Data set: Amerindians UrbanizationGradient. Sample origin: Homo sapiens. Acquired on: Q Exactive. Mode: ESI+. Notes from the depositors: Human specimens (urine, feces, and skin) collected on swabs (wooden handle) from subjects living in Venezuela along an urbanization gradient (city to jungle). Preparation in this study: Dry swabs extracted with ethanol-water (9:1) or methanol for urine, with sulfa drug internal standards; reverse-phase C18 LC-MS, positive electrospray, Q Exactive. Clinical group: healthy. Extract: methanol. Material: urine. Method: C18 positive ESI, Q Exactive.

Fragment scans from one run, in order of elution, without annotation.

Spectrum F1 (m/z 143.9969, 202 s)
over 30%: [79.0181, 88.0233]
10 to 30%: [56.9653, 70.0129, 84.9599, 121.9662, 122.0193]
up to 10%: [97.0285, 102.9703]

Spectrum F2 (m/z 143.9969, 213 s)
over 30%: [79.0181, 88.0233]
10 to 30%: [56.9654, 70.0129, 84.9599, 121.9663, 122.0193]
up to 10%: [102.9703]

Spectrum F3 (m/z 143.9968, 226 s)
over 30%: [79.0182, 88.0233]
10 to 30%: [56.9653, 70.0129, 84.9599, 121.9663, 122.0193]
up to 10%: [102.9703]

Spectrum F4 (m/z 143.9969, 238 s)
over 30%: [79.0181, 88.0232]
10 to 30%: [56.9653, 70.0129, 121.9662]
up to 10%: [84.9598, 122.0192]

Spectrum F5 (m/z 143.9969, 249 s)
over 30%: [79.0181, 88.0233]
10 to 30%: [56.9653, 70.0129, 121.9662]
up to 10%: [84.9599, 122.0193]

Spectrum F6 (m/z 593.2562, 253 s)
over 30%: [454.2624, 472.2745, 552.2311]
10 to 30%: [229.9643, 570.2427]
up to 10%: [247.9742, 473.2787, 490.2853, 495.2918, 553.2320]

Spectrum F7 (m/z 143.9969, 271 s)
over 30%: [79.0181, 88.0233]
10 to 30%: [56.9653, 70.0129]
up to 10%: [84.9599, 121.9663, 122.0193]

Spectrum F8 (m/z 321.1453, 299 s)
over 30%: [321.1449]
up to 10%: [72.9864, 73.9041, 81.0701, 91.0543, 105.0699, 109.1014, 145.0651, 303.1928]

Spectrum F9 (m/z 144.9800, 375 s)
over 30%: [121.9662]
10 to 30%: [62.9295, 103.9556]
up to 10%: [144.9822]

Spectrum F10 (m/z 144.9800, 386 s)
over 30%: [121.9662]
10 to 30%: [62.9295, 103.9556]
up to 10%: [144.9822]

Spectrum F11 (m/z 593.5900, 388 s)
over 30%: [310.3096]
10 to 30%: [309.3260, 327.3374]
up to 10%: [64.9779, 593.5945]

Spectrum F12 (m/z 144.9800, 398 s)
over 30%: [121.9661]
10 to 30%: [62.9295, 103.9555]
up to 10%: [144.9821]

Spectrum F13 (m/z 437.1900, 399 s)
over 30%: [437.1918]
10 to 30%: [64.9778]
up to 10%: [63.0671, 65.0172, 66.8927, 120.8791, 191.9178, 222.9093, 425.2908]

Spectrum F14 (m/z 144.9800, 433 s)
over 30%: [121.9662]
10 to 30%: [62.9295, 103.9556]
up to 10%: [144.9822]

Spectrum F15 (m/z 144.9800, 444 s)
over 30%: [121.9661]
10 to 30%: [62.9295, 103.9556]
up to 10%: [144.9821]

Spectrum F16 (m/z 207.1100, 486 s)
over 30%: [84.9599, 143.9969]
10 to 30%: [102.9703, 120.9808, 125.9863, 131.0492, 207.1113]
up to 10%: [115.9641, 162.0076, 184.9687]

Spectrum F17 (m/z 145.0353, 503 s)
over 30%: [84.9598, 122.0192]
10 to 30%: [102.9703, 120.9808, 121.9662]
up to 10%: [56.9653, 97.0077]
